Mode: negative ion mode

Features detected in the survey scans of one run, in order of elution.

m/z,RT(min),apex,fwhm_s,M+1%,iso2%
977.283,4.39,1.2e1,5,-,-
697.201,4.40,7.4e1,3,-,-
361.167,4.40,4.3e1,4,-,-
101.025,4.40,4.2e1,5,-,-
829.301,4.40,3.3e1,2,-,-
613.204,4.40,1.4e1,3,-,-
170.833,4.40,1.1e1,9,-,-
523.211,4.41,3.8e1,4,-,-
577.253,4.41,1.2e1,2,-,-
510.190,4.41,3.3e1,5,-,-
568.135,4.41,1.0e1,4,-,-
767.140,4.42,1.0e1,4,-,-
178.977,4.42,8.1e0,5,-,-
620.119,4.43,4.2e1,4,46,-
740.211,4.44,3.2e1,4,-,-
420.142,4.44,2.2e1,4,-,-
195.059,4.44,1.4e1,3,-,-
975.338,4.44,1.1e1,4,-,-
116.925,4.45,3.3e1,4,-,-
841.323,4.45,1.2e1,5,-,-
775.270,4.45,9.1e0,5,-,-
367.173,4.46,1.9e1,3,-,-
594.162,4.46,1.7e1,3,-,-
306.076,4.46,1.4e1,6,-,-
729.232,4.46,1.3e1,5,-,-
413.184,4.47,1.1e1,3,-,-
633.255,4.47,5.2e1,3,41,-
134.866,4.47,1.1e1,5,-,-
102.948,4.48,2.0e1,4,-,-
1275.401,4.49,8.4e1,2,71,52
423.190,4.49,6.9e1,3,-,-
532.980,4.49,4.1e1,4,-,-
550.988,4.49,3.7e1,4,-,-
811.313,4.49,1.5e1,3,-,-
195.975,4.50,8.0e1,4,-,-
534.992,4.50,1.7e1,4,-,-
961.137,4.51,8.9e1,2,-,-
484.070,4.51,7.7e1,4,-,-
259.015,4.51,7.7e1,4,-,-
1492.122,4.51,7.1e1,3,99,-
445.040,4.51,6.5e1,3,-,-
579.972,4.51,5.8e1,4,-,-
525.042,4.51,5.5e1,3,-,-
463.047,4.51,4.5e1,3,-,-
931.095,4.51,3.9e1,3,-,-
1003.199,4.51,3.6e1,3,-,-
179.997,4.51,3.4e1,3,-,-
332.012,4.51,3.1e1,3,-,-
929.117,4.51,2.5e1,3,-,-
663.926,4.51,9.3e0,3,-,-
1489.128,4.52,7.1e1,3,112,-
547.995,4.52,5.3e1,6,42,-
1016.063,4.52,5.2e1,4,-,-
878.181,4.52,5.0e1,2,-,-
154.054,4.52,4.8e1,3,-,-
248.848,4.52,4.7e1,3,-,-
224.004,4.52,3.7e1,3,-,-
285.001,4.52,3.3e1,2,-,-
290.984,4.52,3.2e1,3,-,-
1029.286,4.52,3.2e1,4,53,-
170.832,4.52,2.5e1,7,-,-
226.878,4.52,2.3e1,5,-,-
876.203,4.52,1.9e1,3,-,-
533.975,4.52,1.0e1,5,-,-
977.116,4.52,6.3e1,5,-,-
385.152,4.52,4.1e1,4,-,-
519.027,4.52,3.9e1,3,-,-
547.019,4.52,3.7e1,4,-,-
152.894,4.52,3.4e1,6,-,-
495.062,4.52,3.4e1,4,-,-
507.040,4.52,1.5e1,4,-,-
483.613,4.52,9.1e0,4,-,-
543.066,4.53,6.3e1,3,-,-
784.174,4.53,1.7e1,7,-,-
543.048,4.54,5.1e1,4,-,-
146.045,4.54,1.6e1,2,-,-
739.205,4.55,4.8e1,4,36,-
536.065,4.56,3.9e1,2,-,-
795.330,4.56,2.3e1,2,-,-
423.160,4.57,4.5e1,2,-,-
528.105,4.57,3.7e1,4,-,-
813.312,4.57,1.7e1,8,-,-
508.049,4.57,1.5e1,4,-,-
911.335,4.57,1.2e1,7,-,-
738.197,4.57,1.2e1,4,-,-
501.152,4.58,5.8e1,3,-,-
137.006,4.58,4.8e1,6,-,-
473.160,4.58,3.6e1,3,-,-
697.190,4.58,2.8e1,4,-,-
723.214,4.58,3.0e1,4,-,-
591.174,4.60,4.5e1,5,39,-
666.057,4.60,4.3e1,4,-,-
872.316,4.60,1.1e1,3,-,-
728.044,4.61,3.0e1,4,-,-
909.310,4.61,1.0e1,4,-,-
613.130,4.62,4.6e1,4,-,-
796.253,4.62,3.3e1,5,-,-
640.142,4.63,5.4e1,4,-,-
907.317,4.63,4.4e1,4,-,-
383.174,4.63,1.8e1,3,-,-
957.354,4.63,1.4e1,4,-,-
897.320,4.63,9.1e0,3,-,-
991.372,4.63,5.5e1,3,-,-
690.229,4.63,1.8e1,4,-,-
103.919,4.63,1.3e1,4,-,-
447.046,4.65,2.9e1,5,-,-
992.359,4.65,2.6e1,4,-,-
634.269,4.65,2.4e1,4,-,-
307.177,4.66,3.1e1,5,-,-
206.084,4.66,2.9e1,4,-,-
386.122,4.66,2.5e1,3,-,-
267.077,4.66,2.3e1,4,-,-
427.193,4.67,7.6e1,3,-,-
237.045,4.67,2.9e1,3,-,-
153.089,4.67,2.0e1,2,-,-
492.100,4.68,2.4e1,7,-,-
352.070,4.68,1.9e1,7,-,-
579.150,4.68,2.3e1,3,-,-
944.325,4.68,1.2e1,5,-,-
557.176,4.69,5.0e1,3,-,-
223.065,4.69,2.0e1,5,-,-
558.172,4.69,1.7e1,2,-,-
718.269,4.70,7.0e1,3,-,-
419.133,4.70,5.9e1,3,-,-
871.321,4.70,5.3e1,4,-,-
591.168,4.70,2.1e1,6,-,-
420.147,4.70,1.7e1,4,-,-
576.129,4.70,1.5e1,4,-,-
510.186,4.72,3.4e1,4,-,-
565.176,4.72,2.2e1,3,-,-
601.206,4.73,2.0e1,4,-,-
410.039,4.73,1.5e1,2,-,-
779.252,4.73,1.1e1,4,-,-
921.287,4.73,1.1e1,4,-,-
634.073,4.73,1.1e1,5,-,-
455.026,4.74,4.5e1,3,-,-
269.106,4.74,4.1e1,3,-,-
161.043,4.74,3.9e1,5,-,-
101.023,4.74,2.3e1,5,-,-
172.831,4.74,1.4e1,11,-,-
113.023,4.74,1.4e1,3,-,-
555.221,4.75,5.9e1,6,-,-
548.182,4.75,3.7e1,4,-,-
405.183,4.75,1.6e1,4,-,-
183.012,4.75,1.4e1,6,-,-
170.830,4.75,1.2e1,4,-,-
731.239,4.76,9.1e0,5,-,-
718.275,4.78,6.7e1,5,-,-
820.299,4.78,4.4e1,5,-,-
650.175,4.78,3.3e1,5,-,-
651.160,4.78,1.5e1,3,-,-
353.103,4.79,6.8e1,4,-,-
632.078,4.79,2.5e1,3,-,-
371.112,4.79,3.1e1,3,-,-
771.194,4.79,1.2e1,5,-,-
920.303,4.79,1.0e1,4,-,-
604.053,4.80,5.1e1,5,-,-
102.952,4.80,1.6e1,5,-,-
594.022,4.80,1.4e1,3,-,-
433.221,4.80,1.1e1,4,-,-
387.166,4.81,8.3e1,4,-,-
585.200,4.81,5.0e1,8,-,-
195.066,4.81,4.1e1,6,-,-
115.919,4.81,1.2e1,5,-,-
591.172,4.82,5.3e1,4,-,-
1017.389,4.82,3.5e1,4,-,-
194.056,4.82,1.1e1,4,-,-
225.114,4.83,5.1e1,4,-,-
1018.373,4.83,1.8e1,3,-,-
611.137,4.83,1.4e1,5,-,-
649.174,4.84,6.5e1,6,-,-
482.061,4.84,1.3e1,3,-,-
446.048,4.85,5.8e1,2,-,-
914.362,4.85,2.4e1,5,-,-
593.167,4.85,1.0e1,5,-,-
415.199,4.85,6.3e1,3,-,-
565.190,4.85,5.6e1,4,-,-
358.027,4.85,2.3e1,4,-,-
428.974,4.87,2.5e1,2,-,-
617.054,4.87,2.5e1,5,-,-
905.254,4.88,3.8e1,3,-,-
1094.121,4.89,2.9e1,4,-,-
765.062,4.89,2.0e1,3,-,-
194.046,4.89,1.2e1,4,-,-
1084.131,4.89,9.7e0,3,-,-
745.060,4.90,8.6e1,8,38,-
1057.180,4.90,8.2e1,5,63,27
193.048,4.90,8.2e1,6,-,-
800.111,4.90,7.5e1,6,-,-
203.071,4.90,7.1e1,8,-,-
744.078,4.90,6.4e1,6,-,-
116.928,4.90,6.3e1,15,-,-
801.095,4.90,6.2e1,4,-,-
1698.367,4.90,5.6e1,3,-,-
1413.224,4.90,5.5e1,4,-,-
355.072,4.90,5.4e1,4,-,-
650.170,4.90,4.3e1,7,-,-
151.041,4.90,4.3e1,4,-,-
226.077,4.90,3.8e1,4,-,-
716.057,4.90,3.4e1,4,-,-
